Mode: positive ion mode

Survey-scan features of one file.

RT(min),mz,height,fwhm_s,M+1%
0.07,111.021,1.1e1,4,-
0.09,186.956,3.0e1,4,-
0.09,139.964,1.7e1,4,-
0.10,236.941,9.1e0,6,-
0.11,128.955,4.7e1,5,-
0.12,143.959,2.9e1,12,-
0.14,114.973,8.7e0,2,-
0.17,115.969,1.0e1,6,-
0.18,139.970,1.7e1,5,-
0.19,128.953,4.5e1,21,-
0.19,135.949,1.6e1,12,-
0.20,241.889,1.8e1,4,-
0.29,107.950,9.2e0,8,-
0.29,195.919,9.1e0,5,-
0.30,139.025,1.1e1,5,-
0.31,118.946,1.1e1,2,-
0.33,186.959,3.0e1,8,-
0.33,143.959,2.6e1,3,-
0.33,159.966,1.0e1,3,-
0.34,139.965,1.4e1,6,-
0.35,145.935,3.9e1,10,-
0.35,114.970,1.2e1,6,-
0.36,139.030,1.4e1,4,-
0.37,130.966,4.3e1,6,-
0.39,114.973,1.1e1,4,-
0.39,145.959,1.0e1,4,-
0.42,241.892,1.6e1,6,-
0.43,112.961,1.2e1,11,-
0.46,139.023,1.4e1,5,-
0.47,114.968,1.2e1,10,-
0.48,145.932,2.8e1,10,-
0.49,193.931,9.1e0,4,-
0.51,241.886,1.6e1,3,-
0.52,143.962,3.2e1,33,-
0.52,107.953,1.4e1,13,-
0.52,163.940,1.2e1,4,-
0.52,159.967,9.6e0,4,-
0.53,117.937,2.7e1,27,-
0.55,130.969,5.0e1,15,-
0.56,303.884,9.1e0,4,-
0.57,142.968,1.3e1,5,-
0.57,111.028,1.4e1,5,-
0.61,159.965,1.1e1,6,-
0.63,145.933,2.7e1,4,-
0.63,135.947,1.9e1,6,-
0.63,186.962,2.7e1,6,-
0.64,118.944,1.8e1,11,-
0.65,117.938,2.4e1,3,-
0.66,139.022,1.1e1,4,-
0.69,123.042,4.1e1,4,-
0.70,105.003,4.5e1,4,-
0.70,242.001,3.9e1,2,-
0.70,556.852,3.7e1,3,-
0.70,227.988,3.3e1,3,-
0.70,585.890,2.8e1,4,-
0.70,699.857,2.8e1,2,-
0.70,841.841,2.8e1,3,-
0.70,156.019,2.7e1,3,-
0.70,866.840,1.9e1,3,-
0.70,647.835,1.7e1,3,-
0.70,876.814,1.6e1,3,-
0.70,485.853,1.4e1,3,-
0.71,868.838,4.9e1,3,-
0.71,645.857,4.9e1,3,-
0.71,132.999,4.7e1,3,-
0.71,555.863,4.6e1,3,-
0.71,256.941,4.2e1,3,-
0.71,557.860,3.7e1,3,-
0.71,701.812,3.6e1,4,-
0.71,683.827,3.4e1,2,-
0.71,482.855,3.4e1,3,-
0.71,500.895,3.3e1,3,-
0.71,538.894,2.9e1,4,-
0.71,558.853,2.9e1,3,-
0.71,153.036,2.8e1,3,-
0.71,110.264,2.4e1,3,-
0.71,113.013,2.0e1,4,-
0.71,756.355,1.4e1,2,-
0.72,112.969,4.8e1,4,-
0.72,215.915,3.4e1,3,-
0.72,116.987,3.0e1,4,-
0.72,149.955,2.5e1,4,-
0.72,697.879,1.8e1,4,-
0.72,151.953,1.5e1,3,-
0.72,839.836,1.4e1,3,-
0.72,124.045,1.0e1,3,-
0.78,192.914,5.0e1,2,-
0.83,131.055,4.4e1,5,-
0.83,176.890,4.3e1,2,-
0.83,116.035,3.1e1,3,-
0.83,456.890,3.0e1,3,-
0.83,158.917,2.5e1,4,-
0.85,295.116,4.2e1,2,-
0.85,120.065,3.9e1,3,-
0.86,221.029,2.5e1,4,-
0.86,169.061,2.0e1,4,-
0.87,118.086,4.5e1,3,-
0.87,305.971,3.4e1,4,-
0.90,549.215,1.8e1,2,-
0.90,249.040,2.7e1,3,-
0.92,265.015,3.7e1,6,-
0.93,133.058,2.3e1,4,-
0.94,696.721,5.0e1,3,-
0.94,526.155,4.1e1,3,-
0.94,475.182,2.8e1,4,-
0.94,191.104,1.3e1,3,-
0.95,109.031,4.7e1,3,-
0.95,1048.300,4.0e1,3,-
0.95,1080.283,3.9e1,4,-
0.95,432.172,3.1e1,3,-
0.95,115.040,2.5e1,5,-
0.95,129.018,1.7e1,9,-
0.95,244.086,1.6e1,4,-
0.95,143.039,1.4e1,4,-
0.96,112.051,4.4e1,2,-
0.96,367.113,4.1e1,4,-
0.96,448.176,3.7e1,4,-
0.96,370.077,3.6e1,3,-
0.96,141.020,2.6e1,5,-
0.96,128.049,2.2e1,4,-
0.96,1179.261,2.8e1,4,-
0.96,133.063,2.8e1,2,-
0.97,455.108,4.5e1,4,-
0.97,673.185,4.5e1,3,-
0.97,354.098,3.8e1,4,-
0.97,603.096,1.8e1,3,-
0.97,104.073,1.8e1,3,-
0.97,193.066,1.2e1,4,-
0.98,337.086,4.4e1,3,-
0.98,859.117,3.7e1,2,-
0.98,572.073,2.5e1,3,-
0.98,494.016,2.3e1,4,-
0.99,501.031,3.3e1,4,-
0.99,463.068,2.5e1,4,-
0.99,533.059,2.5e1,2,-
0.99,843.128,2.2e1,5,-
1.00,277.974,5.0e1,4,-
1.00,531.071,3.1e1,5,-
1.00,230.994,2.3e1,8,-
1.00,219.030,1.6e1,3,-
1.01,460.204,5.0e1,3,-
1.01,324.011,2.7e1,4,-
1.01,322.969,2.3e1,4,-
1.01,174.894,1.0e1,4,-
1.01,363.984,1.5e1,4,-
1.02,275.991,4.2e1,5,-
1.03,113.968,2.2e1,3,-
1.03,143.033,1.2e1,2,-
1.03,264.018,1.2e1,5,-
1.05,276.125,1.3e1,3,-
1.06,115.041,1.3e1,4,-
1.06,410.023,1.3e1,5,-
1.06,184.071,9.1e0,4,-
1.06,104.069,9.1e0,4,-
1.07,305.991,1.6e1,2,-
1.08,394.989,1.4e1,3,-
1.09,261.056,2.6e1,6,-
1.10,203.056,1.8e1,4,-
1.10,110.010,8.1e0,4,-
1.11,157.012,4.1e1,13,-
1.12,322.969,4.1e1,5,-
1.12,348.070,3.1e1,8,-
1.12,286.924,1.4e1,6,-
1.12,159.948,1.1e1,5,-
1.12,363.002,3.5e1,9,-
1.12,334.971,1.5e1,4,-
1.13,369.010,1.5e1,8,-
1.13,111.033,1.3e1,4,-
1.15,325.046,3.8e1,3,-
1.15,147.079,2.0e1,5,-
1.16,276.121,3.7e1,6,-
1.17,203.049,1.3e1,3,-
1.18,177.041,4.1e1,6,-
1.18,215.012,2.3e1,5,-
1.19,141.017,4.4e1,4,-
1.19,229.956,3.5e1,3,-
1.19,129.018,2.2e1,6,-
1.19,495.020,1.6e1,6,-
1.19,435.990,1.4e1,3,-
1.19,145.049,1.0e1,5,-
1.21,148.058,2.9e1,9,-
1.23,263.021,3.4e1,5,-
1.23,117.938,1.2e1,4,-
1.25,147.075,1.4e1,6,-
1.26,365.111,3.2e1,4,-
1.27,128.952,2.9e1,13,-
1.28,127.040,1.2e1,5,-
1.29,217.951,9.1e0,3,-
1.29,241.974,9.4e0,4,-
1.30,136.064,4.6e1,4,-
1.30,130.052,2.2e1,5,-
1.30,112.054,2.2e1,3,-
1.30,485.113,1.6e1,2,-
1.30,169.993,1.6e1,4,-
1.30,115.042,1.5e1,4,-
1.32,364.066,4.9e1,4,-
1.32,128.954,3.0e1,10,-
1.32,189.041,9.1e0,3,-
1.33,347.961,8.1e0,4,-
1.33,135.950,8.1e0,8,-
1.35,113.025,2.6e1,3,-
1.35,322.085,2.2e1,4,-
1.35,139.021,8.6e0,5,-
1.36,158.965,3.8e1,10,-
1.36,104.107,2.2e1,10,-
1.37,147.076,1.1e1,3,-
1.39,158.962,4.3e1,12,-
1.39,114.971,1.2e1,6,-
1.40,263.015,1.2e1,5,-
1.40,143.034,2.2e1,6,-
1.40,143.960,2.0e1,15,-
1.40,139.029,1.1e1,5,-
1.40,495.007,9.1e0,6,-
1.41,145.954,1.1e1,5,-
1.42,104.054,3.5e1,4,-
1.42,130.968,3.3e1,19,-
1.42,269.968,1.2e1,6,-
1.42,145.936,1.1e1,5,-
1.44,113.970,2.6e1,5,-
1.44,128.950,2.5e1,5,-
1.45,186.960,1.0e1,7,-
1.46,308.088,1.8e1,5,-
1.46,148.060,1.4e1,3,-
1.46,152.057,8.1e0,4,-
1.47,443.960,3.9e1,3,-
1.47,261.061,3.0e1,13,-
1.47,308.093,2.0e1,6,-
1.47,356.934,1.7e1,3,-
1.48,452.991,4.3e1,3,-
1.48,123.009,2.7e1,3,-
1.49,442.980,3.5e1,4,-
1.49,451.985,3.2e1,4,-
1.49,175.026,3.0e1,3,-
1.49,364.055,1.8e1,2,-
1.49,427.016,1.1e1,3,-
1.50,189.124,4.6e1,3,-
1.50,147.031,4.5e1,3,-
1.50,391.988,3.4e1,3,-
1.50,303.984,1.3e1,5,-
1.51,291.958,2.5e1,5,-
1.51,435.984,1.9e1,2,-
1.51,332.133,1.6e1,6,-
1.51,433.971,9.1e0,4,-
1.51,287.977,2.8e1,5,-
1.52,247.046,1.0e1,4,-
1.52,116.070,1.0e1,4,-
1.52,419.966,9.1e0,3,-
1.53,229.156,4.4e1,6,-
1.53,346.129,2.3e1,5,-
1.53,175.114,1.7e1,4,-
1.53,335.939,1.6e1,3,-
1.53,277.032,1.2e1,5,-
1.55,135.947,1.0e1,4,-
1.56,166.076,1.7e1,3,-
1.58,170.087,1.7e1,3,-
1.58,381.078,8.3e0,5,-
1.59,145.931,1.1e1,4,-
1.60,104.105,1.2e1,13,-
1.60,114.972,1.2e1,5,-
1.61,170.084,1.8e1,8,-
1.62,130.053,3.5e1,5,-
1.62,169.017,1.1e1,4,-
1.64,117.938,1.3e1,8,-
1.65,124.048,1.5e1,4,-
1.65,112.961,1.4e1,8,-
1.66,143.962,2.3e1,5,-
1.68,182.084,1.3e1,5,-
1.71,135.946,1.4e1,3,-
1.74,159.966,9.5e0,5,-
1.78,145.966,1.1e1,7,-
1.79,145.934,2.0e1,7,-
1.81,117.936,1.8e1,9,-
1.81,330.078,1.3e1,5,-
1.82,643.172,4.4e1,4,-
1.82,130.052,3.6e1,9,-
1.82,313.578,8.1e0,5,-
1.83,514.126,4.4e1,5,-
1.83,538.138,1.8e1,5,-
1.83,644.192,1.0e1,5,-
1.84,297.103,1.5e1,3,-
1.84,323.078,1.4e1,3,-
1.84,114.974,1.3e1,7,-
1.84,156.967,9.1e0,4,-
1.87,229.157,5.0e1,7,-
1.88,666.078,2.6e1,4,-
1.88,145.962,9.9e0,3,-
1.89,217.955,4.4e1,3,-
1.89,298.568,2.5e1,4,-
1.89,213.982,2.5e1,4,-
1.89,667.076,2.3e1,2,-
1.89,409.082,1.7e1,3,-
1.89,261.056,1.6e1,4,-
1.89,290.134,1.3e1,4,-
1.89,539.133,1.2e1,3,-
1.90,189.958,4.3e1,3,-
1.90,219.136,2.6e1,4,-
1.91,111.021,1.2e1,4,-
1.93,169.016,2.9e1,4,-
1.93,322.092,1.7e1,3,-
1.95,139.023,1.0e1,3,-
1.96,462.261,3.0e1,3,-
1.97,307.085,3.0e1,6,-
1.97,357.215,2.0e1,4,-
1.98,260.163,4.4e1,3,-
1.99,247.130,2.1e1,4,-
2.00,241.159,4.4e1,6,-
2.00,613.161,1.0e1,4,-
2.00,219.132,4.4e1,4,-
2.02,702.142,2.2e1,3,-
2.02,115.966,9.1e0,10,-
2.03,130.969,4.5e1,35,-
2.04,116.071,3.1e1,4,-
2.04,258.146,2.4e1,5,-
2.05,288.198,2.6e1,4,-
2.05,193.130,1.0e1,5,-
2.05,385.252,1.0e1,4,-
2.10,128.953,4.7e1,4,-
2.10,241.162,2.2e1,7,-
2.10,229.155,2.0e1,3,-
2.10,239.106,2.0e1,3,-
2.10,145.936,1.5e1,12,-
2.11,143.961,1.3e1,21,-
2.12,246.146,2.2e1,2,-
2.14,132.102,1.9e1,3,-
2.15,111.023,2.4e1,11,-
2.16,128.954,4.7e1,7,-
2.16,422.110,2.3e1,5,-
2.16,203.142,2.1e1,2,-
2.16,139.022,1.0e1,5,-
2.18,478.119,1.7e1,3,-
2.22,186.962,3.1e1,19,-
2.22,241.887,9.1e0,2,-
2.22,110.016,8.8e0,5,-
2.24,159.966,1.0e1,7,-
2.24,112.013,9.1e0,6,-
2.25,361.181,9.2e0,5,-
2.27,306.052,1.8e1,3,-
2.27,335.133,4.8e1,3,-
2.27,296.129,2.5e1,3,-
2.27,160.077,2.3e1,4,-
2.27,112.018,1.1e1,4,-
2.27,275.107,1.1e1,4,-
2.29,115.966,1.2e1,12,-
2.29,139.026,1.2e1,5,-
2.31,130.967,5.1e1,12,12
2.32,356.023,9.1e0,3,-
2.33,186.957,3.5e1,5,-
2.33,189.124,3.3e1,4,-
2.33,171.997,1.1e1,6,-
2.35,145.930,1.4e1,6,-
2.37,145.935,2.1e1,7,-
2.37,182.976,1.7e1,3,-
2.37,117.937,1.3e1,7,-
2.37,139.027,1.2e1,5,-
2.38,112.961,1.1e1,9,-
2.40,111.019,2.5e1,9,-
2.40,215.143,1.2e1,5,-
2.41,156.965,9.1e0,4,-
2.41,186.153,8.1e0,3,-
2.43,336.052,1.6e1,3,-
2.44,112.956,9.5e0,6,-
2.44,171.994,9.1e0,4,-
2.46,159.967,1.3e1,3,-
2.47,115.961,1.1e1,6,-
2.49,117.936,1.0e1,6,-
2.49,145.929,1.5e1,3,-
2.51,116.071,1.3e1,3,-
2.51,154.997,9.1e0,4,-
2.52,112.017,9.2e0,2,-
2.53,114.970,1.4e1,3,-
2.54,241.887,8.2e0,5,-
2.55,131.051,4.6e1,3,-
2.55,103.054,3.1e1,2,-
2.56,149.060,2.2e1,5,-
2.56,107.050,1.1e1,3,-
2.59,115.965,1.5e1,13,-
2.60,186.961,3.9e1,15,-
2.61,368.095,2.6e1,4,-
2.62,112.957,1.6e1,6,-
2.62,114.970,1.1e1,5,-
2.63,112.017,1.2e1,5,-
2.64,117.933,1.2e1,5,-
2.65,169.052,2.0e1,3,-
2.65,384.021,1.3e1,3,-
2.66,369.995,3.5e1,4,-
2.66,145.930,1.8e1,9,-
2.66,422.162,1.0e1,4,-
2.66,203.141,4.6e1,2,-
2.66,249.132,2.0e1,3,-
2.66,169.982,9.8e0,4,-
2.67,195.124,1.3e1,2,-
2.68,355.103,1.3e1,3,-
2.69,186.960,3.6e1,15,-
2.69,433.193,2.6e1,3,-
2.70,141.960,4.3e1,10,-
2.70,114.975,1.8e1,3,-
2.70,112.961,1.4e1,4,-
2.71,404.155,3.5e1,5,29
2.71,308.090,2.8e1,7,-
2.71,156.965,1.3e1,3,-
